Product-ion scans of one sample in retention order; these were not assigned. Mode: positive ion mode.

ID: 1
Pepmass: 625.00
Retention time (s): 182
peak_mz	height
84.960	16
91.054	21
94.065	25
98.097	22
108.045	58
112.112	41
115.055	19
116.108	17
118.066	16
134.097	21
138.056	100
146.062	23
149.024	28
152.070	21
157.051	35
160.071	27
162.039	89
174.150	18
201.047	19
215.054	30
222.150	26
240.160	18
261.132	20
273.094	21
279.094	18
305.158	64
319.138	65
389.106	91
390.111	16
393.247	20
451.216	20
495.235	26
496.232	17
578.282	27
596.292	83
597.295	22
END

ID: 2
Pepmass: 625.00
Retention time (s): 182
peak_mz	height
83.086	16
91.055	20
94.066	22
98.096	21
108.045	48
112.112	38
115.055	17
116.107	17
117.060	15
117.070	14
118.066	14
138.055	100
146.062	21
149.024	25
152.070	19
157.050	33
160.076	15
162.039	76
201.048	18
215.053	26
222.149	22
240.159	16
261.131	16
273.095	20
279.094	19
305.158	72
319.137	60
389.106	85
393.247	19
451.215	17
477.223	15
495.234	25
496.228	18
578.279	22
596.292	71
597.295	17
END

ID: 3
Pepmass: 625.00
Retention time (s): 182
peak_mz	height
91.055	23
94.066	25
98.097	24
100.112	16
106.066	16
108.045	55
112.112	41
115.055	18
116.108	20
117.070	16
138.056	100
146.063	28
149.023	27
152.070	20
157.051	40
160.074	20
162.039	81
201.048	18
215.053	24
222.149	21
258.170	15
261.130	18
273.095	20
279.093	17
305.158	99
306.164	16
319.137	67
389.106	88
393.248	22
451.216	18
477.222	16
495.235	29
496.227	26
578.282	23
596.292	68
597.295	16
END

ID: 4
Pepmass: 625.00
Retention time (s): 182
peak_mz	height
77.040	13
91.055	17
94.066	15
98.096	19
100.112	13
106.066	14
108.045	39
112.112	31
116.107	14
130.064	13
138.055	56
146.062	19
149.024	22
152.070	16
157.050	30
160.071	18
162.039	66
201.048	14
215.055	21
222.150	16
253.102	14
258.170	14
261.132	15
273.095	15
279.095	14
305.157	100
306.163	15
319.137	50
389.106	65
393.247	17
451.215	14
477.223	13
495.234	24
496.226	20
578.280	18
596.291	46
END

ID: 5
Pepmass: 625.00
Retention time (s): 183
peak_mz	height
77.039	12
83.086	11
91.054	13
94.065	13
98.097	16
100.112	12
106.066	13
108.045	34
112.112	25
115.054	10
116.108	12
130.052	15
138.055	30
146.062	14
149.024	18
152.070	14
157.050	24
160.071	16
162.039	49
201.047	11
215.054	14
222.150	13
253.101	14
261.131	11
279.094	10
305.158	100
306.163	14
319.137	43
389.106	47
393.247	14
451.215	11
477.224	12
495.235	22
496.230	16
578.280	14
596.292	34
END

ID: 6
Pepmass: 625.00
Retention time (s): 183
peak_mz	height
77.039	11
83.086	8
91.054	10
94.065	9
98.097	14
100.112	11
106.065	11
108.045	27
112.112	21
116.107	11
117.059	8
118.066	8
130.051	13
138.055	14
146.061	9
149.024	16
152.070	12
157.050	19
160.068	14
162.038	39
201.048	11
215.053	10
222.149	9
253.101	12
279.095	11
305.157	100
306.163	14
319.137	33
389.106	38
393.247	11
451.215	9
477.224	11
495.235	21
496.233	11
578.281	12
596.292	24
END

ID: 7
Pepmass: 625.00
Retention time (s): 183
peak_mz	height
77.039	10
83.086	8
84.045	8
91.054	10
94.065	9
98.097	13
100.112	11
106.065	11
108.045	28
112.112	20
116.107	12
130.052	12
138.056	7
146.061	8
149.024	16
152.070	10
157.050	20
160.069	12
162.038	35
201.046	8
215.053	9
222.149	8
253.101	7
261.131	8
279.094	8
305.157	100
306.162	14
319.137	28
389.105	31
393.247	9
451.216	8
477.222	10
495.234	19
496.237	8
578.280	12
596.292	24
END

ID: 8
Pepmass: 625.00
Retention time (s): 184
peak_mz	height
77.039	7
79.055	6
83.086	7
84.045	6
91.055	9
94.066	8
98.097	14
100.112	10
106.066	9
108.045	31
112.112	15
116.107	11
130.051	12
146.061	6
149.024	14
152.070	8
157.050	18
160.072	10
162.038	31
174.148	6
201.047	7
215.053	6
222.150	6
272.051	6
279.093	7
305.158	100
306.162	14
319.137	21
389.106	24
393.247	8
451.215	7
477.223	10
495.234	19
496.237	8
578.280	10
596.292	19
END

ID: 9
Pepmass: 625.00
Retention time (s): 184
peak_mz	height
77.039	7
79.054	5
83.086	6
84.045	6
91.054	6
94.065	8
98.097	11
100.112	8
106.066	8
108.045	35
112.112	12
116.108	10
130.052	10
146.062	5
149.024	13
152.070	7
157.050	16
160.073	8
162.039	28
201.048	5
222.150	5
261.131	5
272.049	6
274.166	6
279.094	6
305.158	100
306.162	13
319.138	16
389.106	18
393.247	6
451.215	6
477.224	11
495.234	18
496.238	6
578.280	10
596.292	17
END

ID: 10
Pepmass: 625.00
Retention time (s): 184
peak_mz	height
77.039	6
83.086	5
84.045	5
91.054	6
94.065	8
98.097	10
100.113	8
106.065	7
108.045	35
112.112	11
116.107	8
130.050	7
149.024	11
152.070	6
156.101	5
157.050	17
160.072	6
162.038	24
174.148	5
201.048	6
222.150	5
226.045	5
272.050	8
274.165	5
279.094	5
305.158	100
306.162	13
319.138	14
389.106	15
393.246	5
451.216	6
477.223	10
495.234	19
496.237	5
578.281	10
596.291	17
END

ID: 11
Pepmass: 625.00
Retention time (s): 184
peak_mz	height
77.039	6
79.055	5
83.086	5
84.045	5
91.055	6
94.065	7
98.097	7
100.112	8
106.066	7
108.045	27
112.112	8
116.107	5
130.051	9
149.023	9
152.071	6
156.102	5
157.050	16
160.074	4
162.038	23
172.075	5
201.047	5
226.044	7
272.050	9
274.165	6
305.158	100
306.162	13
319.138	12
389.106	12
393.247	5
418.207	4
451.215	5
477.223	10
495.234	18
496.238	5
578.280	10
596.292	16
END

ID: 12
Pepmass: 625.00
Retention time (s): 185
peak_mz	height
77.039	5
79.055	4
83.086	4
84.045	5
91.054	6
94.066	6
98.097	6
100.113	8
106.066	6
108.045	17
112.112	8
116.107	4
130.051	10
149.024	7
152.071	6
157.050	13
160.069	7
162.038	22
226.044	8
272.050	12
305.158	100
306.162	13
319.138	10
389.107	10
393.247	5
418.208	4
451.215	5
477.224	10
495.235	18
496.238	5
578.280	8
596.292	14
END

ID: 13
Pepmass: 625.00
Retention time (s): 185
peak_mz	height
77.039	5
84.045	6
91.054	6
94.066	5
98.097	5
100.112	7
106.065	7
108.045	11
112.112	8
130.051	11
149.024	6
152.070	6
157.050	10
160.069	6
162.038	21
201.047	5
212.129	5
226.044	9
272.050	13
279.094	4
305.158	100
306.162	14
319.138	10
389.106	8
393.247	5
451.216	5
477.223	10
495.234	17
496.239	5
578.279	6
596.292	12
END

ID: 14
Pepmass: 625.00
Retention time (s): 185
peak_mz	height
77.039	6
79.055	5
84.045	7
91.054	5
94.066	4
98.097	5
100.112	8
106.065	8
108.045	6
112.113	8
130.052	13
149.024	5
152.070	6
157.050	8
160.069	6
162.038	22
201.047	4
212.128	6
226.044	10
272.050	15
305.158	100
306.162	13
315.170	4
319.137	10
389.106	6
393.247	5
451.215	4
477.223	12
495.234	21
496.238	6
578.281	4
596.292	10
END

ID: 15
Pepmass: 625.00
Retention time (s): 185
peak_mz	height
77.039	6
79.055	5
84.045	6
91.054	5
98.097	4
100.112	7
106.066	9
112.113	7
120.081	4
130.052	12
149.024	6
152.071	7
157.050	8
160.070	7
162.038	23
190.123	4
212.128	5
220.134	4
226.045	10
272.050	17
305.158	100
306.162	14
315.171	6
319.137	11
389.106	6
393.247	4
451.216	4
477.224	16
495.235	29
496.238	8
596.292	8
END

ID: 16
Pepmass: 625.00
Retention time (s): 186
peak_mz	height
77.039	7
79.055	5
84.045	5
91.054	6
100.112	7
106.065	8
107.074	4
112.112	7
118.066	4
120.081	6
130.052	10
146.062	4
149.024	5
152.070	6
157.050	9
160.069	8
162.039	23
201.048	4
212.128	5
220.134	6
226.044	11
272.050	18
305.158	100
306.163	13
315.171	9
319.137	12
389.106	7
393.248	5
418.207	4
451.217	4
477.224	25
478.227	6
495.235	43
496.238	12
596.293	5
END

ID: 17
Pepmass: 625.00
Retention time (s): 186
peak_mz	height
77.039	6
79.055	4
91.054	5
98.097	5
100.112	5
106.066	7
112.112	6
118.066	4
120.081	7
130.053	8
149.024	6
152.070	5
157.050	8
160.067	10
162.038	25
220.134	8
226.044	12
238.144	4
272.049	18
305.157	100
306.162	14
315.171	10
319.137	12
389.106	8
393.248	5
477.224	30
478.226	8
495.234	52
496.237	14
596.292	4
END

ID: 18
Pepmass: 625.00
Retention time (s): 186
peak_mz	height
77.039	5
91.054	5
98.097	5
100.113	4
106.066	5
112.112	6
118.065	5
120.081	7
128.053	4
149.024	7
152.070	4
157.051	7
160.066	12
162.038	26
202.047	4
220.134	7
226.044	12
238.145	4
272.050	19
305.158	100
306.162	13
315.170	8
319.137	11
333.117	4
389.107	10
393.247	6
418.208	4
477.223	26
478.227	7
495.234	46
496.238	11
END

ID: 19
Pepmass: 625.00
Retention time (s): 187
peak_mz	height
91.054	4
98.096	5
112.112	6
118.066	4
120.081	8
149.024	7
157.050	5
160.066	12
162.038	26
202.046	5
220.134	6
226.044	12
238.144	5
272.049	19
305.157	100
306.162	13
315.170	6
319.137	11
333.116	6
389.106	9
393.247	6
451.214	4
477.223	18
478.226	4
495.234	30
496.238	8
END

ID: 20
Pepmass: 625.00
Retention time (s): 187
peak_mz	height
91.054	4
98.097	4
112.112	6
118.066	5
120.081	7
138.061	4
149.024	6
160.066	9
162.038	28
202.046	5
220.134	6
226.044	12
238.144	4
261.132	4
272.050	19
305.158	100
306.162	14
319.137	13
333.116	6
389.106	8
393.248	6
477.223	10
495.235	17
496.239	5
END

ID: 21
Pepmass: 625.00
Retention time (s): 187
peak_mz	height
91.055	4
112.112	5
118.065	5
120.081	8
149.024	6
160.067	7
162.038	30
202.046	5
220.134	6
226.044	13
238.145	5
261.131	5
272.050	19
305.158	100
306.162	13
319.137	18
333.117	4
389.106	5
393.248	6
477.224	5
495.235	10
END

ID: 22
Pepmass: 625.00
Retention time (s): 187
peak_mz	height
91.055	4
112.112	5
118.066	5
120.081	8
128.052	4
138.061	4
149.024	5
160.068	4
162.038	32
202.046	4
220.134	6
226.044	12
238.144	6
261.132	8
272.050	20
305.158	100
306.162	14
319.137	27
389.106	4
393.248	7
495.236	6
END

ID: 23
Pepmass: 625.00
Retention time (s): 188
peak_mz	height
91.054	4
112.112	5
118.066	4
120.081	9
128.053	5
149.024	4
162.038	33
220.134	7
226.044	12
238.145	6
261.131	9
272.050	18
305.158	100
306.162	13
319.137	31
320.141	4
389.106	4
393.247	7
END

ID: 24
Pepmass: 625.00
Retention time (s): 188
peak_mz	height
112.112	4
118.066	4
120.081	10
162.038	28
220.134	6
226.044	9
238.145	6
261.132	6
272.050	15
305.158	100
306.162	13
319.137	22
393.247	8
END

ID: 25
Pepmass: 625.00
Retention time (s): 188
peak_mz	height
120.081	7
162.038	22
220.134	5
226.044	8
238.144	5
272.049	12
305.158	100
306.162	15
319.137	11
393.247	8
END

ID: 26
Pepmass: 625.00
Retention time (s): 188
peak_mz	height
120.081	4
162.038	18
226.044	7
272.050	11
305.158	100
305.335	4
306.162	15
319.137	5
393.248	9
END

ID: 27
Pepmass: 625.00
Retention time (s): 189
peak_mz	height
162.038	18
226.044	8
272.049	12
305.158	100
305.335	5
306.161	16
393.247	8
END

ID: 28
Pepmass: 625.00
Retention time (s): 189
peak_mz	height
162.038	22
226.044	11
272.050	18
305.158	100
305.335	4
306.162	16
393.247	9
END

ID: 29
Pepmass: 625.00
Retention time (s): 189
peak_mz	height
112.113	6
128.051	4
138.066	4
162.038	31
226.044	22
272.049	34
273.052	5
305.158	100
306.162	14
393.247	12
495.235	5
END

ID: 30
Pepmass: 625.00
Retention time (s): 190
peak_mz	height
91.055	6
108.045	4
112.112	11
117.059	4
118.065	8
120.081	5
128.052	9
130.065	4
138.066	6
149.024	5
152.070	7
162.038	59
163.041	7
168.060	6
169.074	5
201.045	7
202.048	5
226.044	48
227.047	8
228.058	5
244.055	6
272.049	77
273.053	12
305.158	100
306.163	13
324.091	6
389.105	4
393.248	25
394.250	5
418.207	5
436.218	5
451.215	5
477.220	6
495.236	13
496.240	6
596.291	5
END

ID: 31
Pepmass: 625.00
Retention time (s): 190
peak_mz	height
91.054	7
108.045	6
112.112	16
117.059	7
118.066	10
120.081	6
128.051	9
130.066	6
149.024	7
152.070	8
162.038	73
163.042	9
168.061	8
169.076	6
182.074	6
186.045	5
201.046	11
224.095	5
226.044	62
227.047	9
228.056	6
244.055	7
272.050	100
273.052	15
274.048	5
305.158	54
306.164	9
324.091	8
393.248	42
394.251	8
436.218	5
451.216	6
477.220	7
495.236	16
496.241	8
596.292	6
END

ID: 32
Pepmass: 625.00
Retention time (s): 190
peak_mz	height
77.039	6
91.054	10
108.045	8
112.113	20
115.054	6
117.059	8
118.066	13
120.081	8
128.052	13
130.065	7
134.097	5
149.024	9
152.070	9
162.038	98
163.042	11
168.062	9
182.074	6
186.045	6
201.047	13
224.092	6
226.044	61
227.048	10
244.056	7
272.050	100
273.053	15
279.094	6
305.158	28
306.166	6
324.091	10
393.248	64
394.250	12
451.214	8
477.221	7
495.236	16
496.242	9
596.292	8
END

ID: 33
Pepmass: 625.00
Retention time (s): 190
peak_mz	height
77.039	5
83.087	5
91.054	9
108.045	7
110.062	5
112.039	5
112.112	20
114.091	5
115.054	7
117.058	6
118.065	12
120.081	8
128.052	14
130.065	7
134.097	5
149.024	7
152.069	6
162.038	100
163.042	13
201.047	10
224.092	7
226.044	37
227.048	6
244.056	5
272.049	61
273.054	9
279.093	6
305.157	11
324.091	11
379.194	5
393.248	56
394.250	10
451.216	8
495.237	12
496.243	13
596.292	10
END

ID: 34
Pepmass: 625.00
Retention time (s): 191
peak_mz	height
77.039	5
91.054	9
108.045	7
110.061	6
112.040	5
112.113	17
115.054	5
117.056	4
118.066	12
120.081	7
128.051	12
130.066	6
134.096	4
149.024	7
152.069	5
160.075	5
162.038	100
163.042	13
179.035	4
201.048	8
222.150	5
224.092	6
226.044	18
272.050	29
279.095	5
305.158	5
324.091	11
379.195	5
389.180	5
393.248	36
394.251	7
451.215	6
495.238	7
496.244	18
497.245	5
596.292	10
END

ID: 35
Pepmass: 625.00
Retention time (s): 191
peak_mz	height
77.039	5
91.054	9
108.045	5
110.062	5
112.040	5
112.112	16
115.054	5
117.059	7
118.065	12
120.081	7
124.040	4
128.051	12
130.065	6
134.097	5
146.096	5
149.023	7
152.070	5
160.075	4
162.038	100
163.042	13
179.035	5
201.047	7
222.150	5
224.092	5
226.044	7
272.050	12
279.094	5
324.091	11
379.194	6
389.180	4
393.247	20
451.214	6
495.240	6
496.244	23
497.247	7
596.292	10
END

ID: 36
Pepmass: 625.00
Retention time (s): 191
peak_mz	height
77.039	4
91.054	9
110.061	5
112.040	5
112.113	15
115.055	5
117.058	5
118.065	11
120.081	6
124.040	6
128.051	13
130.065	6
134.096	5
146.096	5
149.024	5
152.070	4
160.112	5
162.038	100
163.042	13
164.035	4
201.047	6
222.149	5
224.093	5
272.050	5
279.095	5
324.091	11
379.194	5
389.180	5
393.247	10
451.214	5
496.245	21
497.247	6
596.291	10
END

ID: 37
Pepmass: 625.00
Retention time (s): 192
peak_mz	height
91.055	8
112.040	5
112.113	15
115.054	4
117.059	6
118.065	11
120.081	6
123.055	4
124.041	4
128.051	13
130.065	6
134.097	4
146.097	4
149.024	5
162.038	100
163.042	12
164.035	5
201.048	4
219.023	4
222.149	4
224.092	4
267.027	5
279.095	4
324.092	12
389.179	5
393.246	5
425.144	5
451.215	4
496.244	14
497.247	4
596.291	10
END

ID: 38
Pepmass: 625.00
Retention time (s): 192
peak_mz	height
91.054	8
112.040	5
112.113	16
115.055	4
117.059	6
118.065	11
120.081	5
128.051	11
130.066	5
149.024	5
162.038	100
163.042	12
219.023	5
222.150	4
267.027	6
324.091	12
389.107	4
425.143	7
496.245	9
596.292	9
END

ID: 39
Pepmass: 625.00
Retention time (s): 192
peak_mz	height
91.055	6
112.040	4
112.113	16
117.060	6
118.066	10
120.081	4
128.051	11
130.065	4
149.024	4
162.038	100
163.042	12
164.034	4
219.023	5
222.150	4
267.027	6
324.092	12
389.178	4
425.143	7
496.244	5
596.293	9
END

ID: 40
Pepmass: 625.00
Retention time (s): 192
peak_mz	height
91.055	6
112.112	15
117.059	5
118.065	10
128.051	12
130.066	4
149.024	4
162.038	100
163.042	12
267.027	5
324.091	11
389.179	4
425.143	6
596.293	10
END

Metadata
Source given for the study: cover crops
Method: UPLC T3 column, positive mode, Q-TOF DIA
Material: root exudate
Setting: hydroponic
Project: CoverCrop RootExudates LCMS/MS DIA
